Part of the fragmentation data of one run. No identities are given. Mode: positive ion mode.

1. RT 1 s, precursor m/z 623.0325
(393.970,205), (413.977,130), (415.973,128), (455.988,168), (475.993,203), (477.989,354), (540.005,942), (541.009,130), (558.016,381), (623.032,999)

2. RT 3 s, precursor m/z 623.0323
(393.971,164), (413.975,88), (415.971,117), (455.990,131), (475.996,153), (477.988,318), (540.006,746), (541.006,115), (558.017,267), (623.031,999)

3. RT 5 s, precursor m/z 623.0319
(331.953,106), (393.970,131), (413.977,134), (455.987,149), (475.994,203), (477.988,306), (540.006,849), (541.006,88), (558.016,272), (623.033,999)

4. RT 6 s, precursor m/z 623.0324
(331.953,124), (393.969,215), (415.974,117), (455.985,153), (475.993,184), (477.988,368), (540.005,867), (541.012,135), (558.016,303), (623.032,999)

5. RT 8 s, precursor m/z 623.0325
(393.971,178), (413.977,106), (415.971,133), (455.988,152), (475.992,163), (477.988,289), (540.006,816), (541.009,98), (558.017,237), (623.032,999)

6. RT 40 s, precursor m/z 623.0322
(393.969,124), (413.977,104), (415.972,120), (455.988,136), (475.994,208), (477.990,284), (540.005,750), (541.005,99), (558.017,279), (623.034,999)

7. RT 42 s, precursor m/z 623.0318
(331.954,95), (393.971,197), (413.977,94), (415.971,140), (455.986,146), (475.992,184), (477.989,356), (540.006,809), (558.018,293), (623.032,999)

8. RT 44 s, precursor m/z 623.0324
(331.955,114), (393.970,214), (413.977,120), (455.987,182), (475.994,179), (477.990,351), (540.007,766), (541.006,111), (558.017,288), (623.033,999)

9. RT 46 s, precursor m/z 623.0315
(393.969,168), (413.978,102), (415.972,114), (455.988,143), (475.994,151), (477.988,281), (540.006,757), (541.006,86), (558.016,224), (623.032,999)

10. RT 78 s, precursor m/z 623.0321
(331.954,89), (393.971,160), (413.975,106), (415.974,110), (455.987,136), (475.994,170), (477.990,316), (540.006,830), (558.018,234), (623.032,999)

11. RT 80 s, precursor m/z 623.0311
(393.969,150), (413.974,123), (415.973,92), (455.988,133), (475.993,146), (477.989,258), (540.006,684), (541.008,80), (558.016,261), (623.032,999)

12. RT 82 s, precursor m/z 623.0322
(331.953,79), (393.971,175), (413.976,128), (415.974,84), (455.988,148), (475.993,172), (477.989,239), (540.007,781), (558.016,250), (623.032,999)

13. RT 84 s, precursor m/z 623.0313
(331.953,110), (393.970,227), (415.973,180), (455.987,214), (475.992,202), (477.989,386), (540.005,897), (541.008,109), (558.016,252), (623.033,999)

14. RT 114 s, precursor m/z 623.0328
(331.954,90), (393.969,174), (413.975,97), (415.971,87), (455.986,152), (475.991,171), (477.988,305), (540.005,735), (558.015,267), (623.032,999)

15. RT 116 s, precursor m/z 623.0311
(331.952,119), (393.969,170), (415.973,133), (455.987,183), (475.992,208), (477.986,321), (540.005,949), (541.008,113), (558.018,277), (623.032,999)

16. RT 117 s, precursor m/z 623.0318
(331.954,99), (393.971,167), (413.977,121), (415.973,115), (455.987,112), (475.994,214), (477.987,302), (540.005,799), (558.017,268), (623.032,999)

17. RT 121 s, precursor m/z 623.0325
(351.959,103), (393.970,158), (413.976,122), (455.986,149), (475.992,212), (477.990,348), (540.006,822), (541.009,104), (558.017,289), (623.032,999)

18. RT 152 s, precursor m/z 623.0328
(331.952,92), (393.971,130), (415.975,126), (455.984,122), (475.995,153), (477.987,283), (540.005,749), (541.006,95), (558.015,252), (623.032,999)

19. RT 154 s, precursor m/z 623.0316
(393.970,158), (413.977,103), (415.970,111), (455.986,144), (475.995,136), (477.988,296), (540.005,853), (541.008,98), (558.017,250), (623.033,999)

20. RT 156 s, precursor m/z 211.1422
(119.048,194), (137.060,176), (138.127,89), (147.042,128), (150.030,166), (151.037,66), (154.073,66), (165.054,999), (166.057,83), (193.049,108)

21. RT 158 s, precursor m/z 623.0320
(393.970,135), (413.978,96), (415.971,132), (455.987,154), (475.995,152), (477.990,341), (540.006,814), (541.007,90), (558.015,257), (623.033,999)

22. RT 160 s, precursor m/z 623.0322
(331.957,115), (393.969,169), (415.968,98), (455.986,156), (475.995,187), (477.990,317), (540.006,820), (541.013,118), (558.017,289), (623.032,999)

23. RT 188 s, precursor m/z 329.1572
(86.938,110), (119.068,93), (165.065,999), (166.066,127), (183.063,111), (261.990,365), (278.994,352), (282.147,119), (292.133,180), (310.141,99)

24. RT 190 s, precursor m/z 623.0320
(351.961,93), (393.971,213), (413.973,91), (415.973,102), (455.989,180), (475.993,133), (477.988,319), (540.006,784), (558.016,272), (623.033,999)

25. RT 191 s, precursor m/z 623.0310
(331.954,97), (393.969,160), (413.973,112), (415.974,104), (455.987,188), (475.993,172), (477.989,328), (540.006,827), (558.018,290), (623.032,999)

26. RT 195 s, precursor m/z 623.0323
(331.952,92), (393.970,173), (413.977,107), (415.972,99), (455.986,146), (475.992,157), (477.987,270), (540.007,871), (558.017,296), (623.032,999)

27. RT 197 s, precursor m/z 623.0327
(393.971,143), (413.976,106), (415.972,113), (455.989,134), (475.991,128), (477.988,267), (540.005,773), (541.008,79), (558.015,232), (623.031,999)

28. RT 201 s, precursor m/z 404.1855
(288.102,132), (289.104,26), (290.114,6), (302.117,10), (404.186,999)

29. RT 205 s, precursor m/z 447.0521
(105.034,83), (208.075,202), (209.080,122), (210.091,212), (224.073,87), (228.067,55), (236.069,76), (254.080,999), (255.086,187), (286.073,76)

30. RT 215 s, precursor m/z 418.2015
(123.078,6), (302.117,145), (303.121,40), (304.130,8), (316.133,12), (418.201,999)

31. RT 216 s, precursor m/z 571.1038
(105.033,999), (106.037,117), (209.078,75), (323.146,81), (479.072,78), (489.078,191), (491.076,97), (505.077,82), (519.068,84), (535.078,101)

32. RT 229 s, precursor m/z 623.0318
(393.970,140), (413.973,76), (415.971,95), (455.989,111), (475.995,178), (477.988,281), (540.007,828), (541.010,108), (558.017,209), (623.032,999)

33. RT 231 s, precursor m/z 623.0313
(110.070,122), (225.100,89), (393.970,144), (413.975,109), (455.989,150), (475.992,157), (477.990,266), (540.005,762), (558.015,243), (623.033,999)

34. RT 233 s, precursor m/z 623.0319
(331.955,87), (393.972,173), (413.979,131), (415.972,134), (455.986,167), (475.993,155), (477.988,310), (540.005,766), (558.015,273), (623.031,999)

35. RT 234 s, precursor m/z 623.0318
(331.954,87), (393.971,123), (413.976,112), (455.987,170), (475.997,171), (477.989,269), (540.006,861), (541.008,105), (558.019,286), (623.033,999)

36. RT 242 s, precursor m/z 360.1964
(257.044,24), (271.057,23), (272.069,117), (287.094,36), (288.101,189), (289.106,52), (299.055,77), (302.119,108), (303.121,39), (360.195,999)

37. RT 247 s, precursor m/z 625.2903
(393.973,28), (415.971,22), (475.989,23), (477.987,36), (540.004,116), (541.010,34), (558.017,39), (622.029,891), (623.030,244), (625.291,999)

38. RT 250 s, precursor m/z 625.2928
(393.969,27), (413.974,29), (475.991,26), (477.987,51), (540.006,154), (541.013,26), (558.015,45), (622.029,999), (623.032,320), (625.291,43)

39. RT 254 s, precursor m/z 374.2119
(256.071,49), (257.045,82), (271.059,64), (272.067,624), (273.075,55), (287.090,237), (288.100,117), (299.055,467), (302.118,160), (374.212,999)

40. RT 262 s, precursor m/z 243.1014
(91.055,201), (103.054,461), (131.048,999), (152.062,432), (153.070,258), (155.085,912), (165.068,745), (166.076,328), (183.078,275), (243.103,541)

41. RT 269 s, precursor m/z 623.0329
(331.954,84), (393.969,221), (413.975,86), (455.985,119), (475.996,182), (477.990,265), (540.005,757), (541.013,115), (558.016,339), (623.032,999)

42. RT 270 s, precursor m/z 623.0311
(331.953,107), (393.969,177), (413.978,136), (415.973,93), (455.988,148), (475.994,207), (477.989,325), (540.007,820), (558.016,263), (623.032,999)

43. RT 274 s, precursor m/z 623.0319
(331.952,86), (393.970,151), (415.973,98), (455.987,120), (457.982,70), (475.997,170), (477.989,341), (540.007,815), (558.017,288), (623.033,999)

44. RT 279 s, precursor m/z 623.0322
(331.955,97), (393.970,176), (413.976,96), (455.984,126), (475.992,135), (477.988,284), (540.006,735), (541.012,115), (558.016,282), (623.033,999)

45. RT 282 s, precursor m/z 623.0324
(331.953,83), (393.970,139), (415.974,116), (455.988,133), (475.995,173), (477.990,319), (540.006,751), (541.008,97), (558.018,328), (623.033,999)

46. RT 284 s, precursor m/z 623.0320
(393.971,125), (413.979,84), (415.971,105), (455.987,151), (475.992,169), (477.990,288), (540.005,771), (541.005,103), (558.017,252), (623.032,999)

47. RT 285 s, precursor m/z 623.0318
(393.970,134), (413.978,76), (415.973,111), (455.988,143), (475.992,136), (477.989,332), (540.006,835), (541.011,78), (558.015,235), (623.033,999)

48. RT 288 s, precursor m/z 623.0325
(331.952,82), (393.969,138), (413.980,120), (415.970,98), (455.986,157), (475.992,187), (477.991,258), (540.006,730), (558.017,285), (623.033,999)

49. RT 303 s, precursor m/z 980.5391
(157.086,189), (334.177,999), (335.178,194), (346.176,300), (360.193,258), (362.172,233), (445.246,286), (461.236,522), (542.298,189), (624.371,232)

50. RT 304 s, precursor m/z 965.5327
(320.160,999), (321.164,194), (346.176,535), (360.192,415), (445.244,721), (502.265,256), (542.299,410), (543.302,180), (624.372,404), (841.484,231)

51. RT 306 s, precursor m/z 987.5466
(334.175,999), (346.177,421), (376.186,231), (445.245,529), (446.249,170), (461.241,151), (516.281,173), (558.292,180), (638.387,418), (639.391,166)

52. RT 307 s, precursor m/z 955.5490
(300.192,850), (346.176,606), (360.191,559), (397.246,226), (445.245,999), (446.249,230), (482.300,262), (542.298,492), (624.371,356), (841.479,320)

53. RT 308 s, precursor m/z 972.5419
(199.108,158), (320.160,999), (346.177,437), (360.191,380), (445.246,863), (446.248,278), (502.268,223), (542.297,349), (638.391,352), (841.484,259)

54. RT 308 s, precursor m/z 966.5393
(199.107,237), (300.191,588), (320.160,245), (346.176,698), (360.194,185), (445.243,999), (446.248,296), (504.280,369), (841.483,263), (863.464,458)

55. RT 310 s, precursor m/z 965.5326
(300.192,592), (334.176,586), (346.175,985), (360.191,385), (445.245,999), (446.248,307), (528.282,332), (542.297,331), (624.369,242), (841.482,253)

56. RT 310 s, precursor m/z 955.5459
(300.192,831), (346.177,657), (360.192,451), (397.245,203), (445.245,999), (482.300,237), (542.295,400), (624.370,396), (841.485,294), (842.489,180)

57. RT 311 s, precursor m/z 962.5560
(300.191,706), (334.175,223), (346.175,854), (360.190,313), (445.244,999), (446.248,270), (482.301,247), (542.297,394), (638.386,307), (841.483,272)

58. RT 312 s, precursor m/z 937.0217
(199.109,144), (263.139,999), (264.143,211), (346.176,435), (360.190,236), (397.243,212), (445.244,869), (446.245,191), (542.296,159), (624.371,288)

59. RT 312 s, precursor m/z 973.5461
(334.176,999), (346.175,706), (360.191,279), (397.244,239), (431.230,323), (445.245,752), (516.283,256), (528.283,328), (542.298,228), (638.388,359)

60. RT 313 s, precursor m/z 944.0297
(199.108,145), (263.139,999), (264.142,161), (346.176,376), (360.191,199), (445.245,698), (446.248,183), (638.388,368), (639.391,130), (841.483,116)

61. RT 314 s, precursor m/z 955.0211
(199.107,246), (263.137,548), (277.153,223), (346.175,568), (445.245,999), (446.250,269), (467.225,222), (826.409,746), (827.414,379), (841.482,278)

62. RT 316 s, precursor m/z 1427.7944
(346.175,322), (397.245,278), (445.244,999), (446.247,227), (624.373,240), (756.431,284), (841.483,456), (912.524,242), (1068.614,478), (1069.615,393)

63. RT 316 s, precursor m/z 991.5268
(199.106,286), (318.182,238), (334.176,699), (346.177,590), (360.192,271), (445.246,999), (538.266,515), (897.448,357), (898.451,341), (991.514,849)

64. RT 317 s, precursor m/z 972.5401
(334.177,999), (346.177,564), (360.192,553), (397.244,210), (445.245,849), (446.245,210), (516.282,215), (542.299,475), (624.373,343), (841.483,238)

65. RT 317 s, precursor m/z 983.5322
(334.177,999), (335.179,294), (346.176,509), (360.191,408), (445.245,814), (446.247,396), (516.284,248), (542.299,320), (638.390,310), (639.389,200)

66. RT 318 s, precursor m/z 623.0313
(393.972,176), (413.976,107), (415.975,160), (455.986,166), (475.995,186), (477.988,357), (540.007,782), (541.008,114), (558.017,254), (623.031,999)

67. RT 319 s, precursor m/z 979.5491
(334.176,999), (335.179,204), (346.176,509), (360.191,451), (445.244,861), (446.247,212), (516.281,222), (542.297,340), (638.388,368), (841.482,189)

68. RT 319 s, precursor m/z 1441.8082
(346.179,311), (397.243,152), (445.244,999), (446.247,328), (756.427,140), (841.482,308), (912.528,154), (983.554,199), (1082.627,327), (1083.621,193)

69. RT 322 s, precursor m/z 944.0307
(277.154,999), (278.158,162), (346.176,360), (360.191,211), (397.245,116), (445.245,546), (446.249,138), (542.298,169), (624.372,303), (841.482,118)

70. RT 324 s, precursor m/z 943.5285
(199.108,155), (277.155,999), (278.159,145), (346.176,470), (360.193,251), (397.246,174), (445.245,703), (539.318,124), (542.299,199), (624.370,322)

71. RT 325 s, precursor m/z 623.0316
(393.972,119), (413.976,91), (415.974,101), (455.990,153), (475.992,188), (477.989,288), (540.005,747), (541.009,74), (558.017,260), (623.034,999)

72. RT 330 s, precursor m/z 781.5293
(97.063,44), (123.041,46), (137.056,57), (184.073,171), (193.084,72), (209.079,47), (223.095,39), (237.108,39), (437.216,39), (781.530,999)

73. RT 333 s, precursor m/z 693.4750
(123.044,114), (123.079,96), (197.077,130), (209.078,173), (221.113,105), (237.112,153), (341.267,92), (361.273,127), (405.296,111), (693.478,999)

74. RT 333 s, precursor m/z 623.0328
(393.972,126), (413.975,124), (415.972,108), (455.985,181), (475.992,203), (477.986,286), (540.006,846), (541.006,106), (558.016,286), (623.032,999)

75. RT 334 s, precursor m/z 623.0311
(351.961,114), (393.971,164), (413.979,100), (415.975,162), (455.987,110), (475.994,157), (477.987,257), (540.007,795), (558.017,253), (623.032,999)

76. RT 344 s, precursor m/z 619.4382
(123.079,114), (393.971,167), (413.975,117), (415.975,114), (475.992,123), (477.986,245), (540.007,819), (541.011,89), (558.014,361), (619.441,999)

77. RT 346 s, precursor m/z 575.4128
(123.041,103), (125.058,64), (181.083,70), (195.097,60), (197.079,71), (251.126,60), (255.124,75), (329.153,66), (393.314,66), (575.414,999)

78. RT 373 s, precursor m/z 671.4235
(123.041,27), (181.084,25), (197.077,22), (209.077,25), (360.214,377), (361.217,87), (407.240,419), (408.242,84), (615.359,39), (671.425,999)

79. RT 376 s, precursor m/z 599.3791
(230.116,628), (232.132,909), (248.126,191), (276.123,878), (294.134,424), (304.117,487), (322.129,999), (331.153,631), (378.190,273), (548.320,275)

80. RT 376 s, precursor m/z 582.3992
(169.049,221), (204.138,272), (230.117,813), (232.132,999), (233.136,169), (248.127,239), (276.123,804), (294.133,285), (304.117,393), (322.128,546)

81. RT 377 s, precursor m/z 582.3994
(179.033,381), (204.138,232), (230.117,999), (232.132,736), (248.128,209), (276.123,820), (294.133,208), (302.102,616), (304.118,283), (322.128,376)

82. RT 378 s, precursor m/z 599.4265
(123.041,138), (181.082,147), (230.116,410), (255.121,134), (276.123,336), (302.102,149), (329.160,130), (353.176,160), (428.240,133), (546.303,999)

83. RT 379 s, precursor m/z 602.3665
(123.041,58), (181.083,43), (237.096,43), (251.108,68), (279.102,68), (329.160,51), (353.176,135), (546.304,120), (548.311,54), (602.367,999)

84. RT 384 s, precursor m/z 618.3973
(123.040,57), (295.097,41), (329.159,52), (369.169,39), (477.989,47), (540.004,121), (560.320,37), (562.335,84), (616.382,287), (618.398,999)

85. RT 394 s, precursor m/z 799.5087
(184.073,32), (279.156,120), (360.213,29), (407.240,350), (408.244,81), (488.298,267), (489.302,87), (663.409,135), (664.410,57), (799.509,999)

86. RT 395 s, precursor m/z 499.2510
(122.096,476), (123.041,999), (123.079,429), (137.056,423), (181.084,710), (195.099,471), (209.078,401), (237.109,500), (255.118,556), (295.153,390)

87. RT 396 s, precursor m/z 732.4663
(602.331,7), (676.404,47), (677.407,19), (730.451,78), (732.467,999)

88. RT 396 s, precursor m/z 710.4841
(284.129,739), (286.143,435), (302.139,682), (330.134,962), (348.144,682), (358.129,281), (376.140,999), (386.196,441), (394.150,286), (404.207,291)

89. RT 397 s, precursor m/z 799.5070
(123.040,169), (407.246,165), (429.198,166), (430.204,190), (503.276,176), (504.278,236), (577.351,281), (578.350,648), (652.427,190), (799.508,999)

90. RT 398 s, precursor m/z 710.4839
(284.127,999), (286.143,340), (302.138,699), (330.134,884), (346.127,310), (348.143,474), (358.201,718), (374.124,651), (376.139,606), (386.196,650)

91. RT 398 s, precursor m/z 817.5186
(123.042,43), (123.079,32), (137.055,41), (181.084,36), (195.098,31), (209.079,28), (385.185,26), (761.460,31), (814.534,31), (817.519,999)

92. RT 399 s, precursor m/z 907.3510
(123.039,178), (137.057,195), (181.082,148), (195.100,203), (209.078,232), (407.244,141), (488.298,154), (651.409,999), (652.408,350), (907.347,313)

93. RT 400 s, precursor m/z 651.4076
(123.041,48), (137.058,39), (209.078,41), (223.095,38), (279.154,44), (295.151,42), (593.327,61), (595.345,80), (649.393,733), (651.406,999)

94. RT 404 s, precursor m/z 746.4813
(123.041,37), (209.078,24), (353.160,31), (355.173,27), (357.151,56), (453.192,22), (688.410,32), (690.419,62), (744.466,622), (746.482,999)

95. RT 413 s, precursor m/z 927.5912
(151.072,32), (219.122,45), (266.147,41), (279.156,44), (407.242,153), (408.242,35), (616.380,158), (617.386,86), (663.410,36), (927.591,999)

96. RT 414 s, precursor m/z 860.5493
(804.486,27), (805.486,11), (858.535,65), (860.550,999)

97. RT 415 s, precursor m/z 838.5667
(356.148,349), (384.144,561), (402.155,999), (403.158,270), (420.165,331), (430.149,246), (448.160,544), (458.218,531), (504.221,239), (514.281,354)

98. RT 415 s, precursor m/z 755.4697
(122.094,19), (123.041,34), (209.078,19), (255.119,19), (267.122,24), (357.132,17), (397.182,21), (699.406,37), (753.458,30), (755.471,999)

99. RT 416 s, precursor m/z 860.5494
(802.467,9), (803.474,5), (804.486,31), (805.489,14), (858.534,229), (860.549,999)

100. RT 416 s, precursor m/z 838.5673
(338.138,297), (356.149,360), (384.143,537), (402.154,999), (403.158,308), (420.165,316), (448.160,491), (458.218,533), (504.221,260), (514.279,382)

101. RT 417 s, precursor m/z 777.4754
(123.041,30), (181.083,19), (197.077,18), (714.489,18), (721.415,69), (722.414,19), (723.427,31), (774.512,40), (775.510,41), (777.476,999)

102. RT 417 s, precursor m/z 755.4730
(209.079,110), (303.086,158), (319.081,141), (321.098,288), (339.108,101), (377.160,221), (423.169,99), (433.222,140), (753.455,138), (755.471,999)

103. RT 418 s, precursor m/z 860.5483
(415.174,140), (416.180,35), (471.236,141), (472.242,39), (527.300,118), (528.306,42), (563.228,40), (581.240,32), (858.534,333), (860.550,999)

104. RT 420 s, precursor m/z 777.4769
(123.040,11), (279.156,12), (405.224,11), (507.298,12), (721.414,54), (722.418,23), (723.428,29), (774.514,33), (775.516,13), (777.477,999)

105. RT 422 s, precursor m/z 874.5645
(123.039,11), (137.056,13), (195.099,11), (237.109,10), (267.122,12), (816.492,17), (817.489,12), (818.498,23), (872.551,734), (874.564,999)

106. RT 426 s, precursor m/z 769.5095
(269.081,257), (287.090,373), (305.102,220), (315.086,617), (333.096,999), (351.108,558), (371.150,363), (379.102,594), (389.160,689), (445.223,546)

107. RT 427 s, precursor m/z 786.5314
(123.041,454), (269.081,671), (333.095,375), (343.154,462), (346.164,513), (389.158,425), (417.228,489), (445.224,706), (726.492,677), (735.431,999)

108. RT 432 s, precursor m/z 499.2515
(122.096,423), (123.041,999), (137.056,567), (181.083,838), (193.083,383), (195.099,478), (197.076,377), (209.079,408), (237.110,779), (255.121,523)

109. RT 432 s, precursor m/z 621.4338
(122.094,46), (123.041,46), (193.084,51), (209.079,53), (351.178,47), (477.989,70), (540.006,173), (558.018,74), (619.427,342), (621.433,999)

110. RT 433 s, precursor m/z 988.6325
(123.042,7), (181.083,5), (197.077,7), (499.250,7), (932.568,14), (986.618,84), (988.632,999)

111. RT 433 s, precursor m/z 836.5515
(123.041,61), (137.057,72), (209.078,62), (632.343,65), (688.404,296), (689.413,113), (734.482,134), (735.489,70), (762.482,61), (836.551,999)

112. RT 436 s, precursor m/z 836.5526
(484.267,66), (558.346,57), (586.338,72), (632.343,37), (660.413,57), (688.405,233), (689.409,111), (734.482,90), (762.478,41), (836.552,999)

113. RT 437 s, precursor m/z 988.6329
(123.041,11), (181.082,15), (211.095,8), (251.125,9), (459.218,8), (930.555,11), (932.580,16), (933.570,11), (986.618,438), (988.632,999)

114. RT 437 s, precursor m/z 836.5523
(123.041,80), (197.078,88), (255.120,91), (484.268,70), (512.261,80), (586.339,116), (688.404,181), (689.401,95), (734.482,79), (836.552,999)

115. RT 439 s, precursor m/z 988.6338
(123.040,24), (181.084,17), (195.099,22), (197.078,23), (211.092,18), (223.096,13), (251.124,12), (253.102,14), (986.620,106), (988.633,999)

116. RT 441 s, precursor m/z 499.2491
(122.095,457), (123.040,999), (137.056,636), (181.083,779), (195.100,501), (209.077,434), (223.093,489), (235.131,381), (237.108,594), (255.120,380)

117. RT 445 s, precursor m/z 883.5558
(123.041,14), (137.055,12), (181.083,13), (209.080,11), (237.109,10), (427.224,9), (827.495,23), (828.496,12), (881.540,17), (883.554,999)

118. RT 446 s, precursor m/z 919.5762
(863.510,22), (864.518,11), (919.576,999)

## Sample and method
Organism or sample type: Trichosporiella cerebriformis
Mass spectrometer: impact HD
Preparation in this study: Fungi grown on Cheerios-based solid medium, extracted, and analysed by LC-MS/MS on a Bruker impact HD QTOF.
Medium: Cheerios-based medium
Material: fungal culture extract
Data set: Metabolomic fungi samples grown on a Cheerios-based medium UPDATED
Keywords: Metabolomic, fungi, Microbes, Cheerios
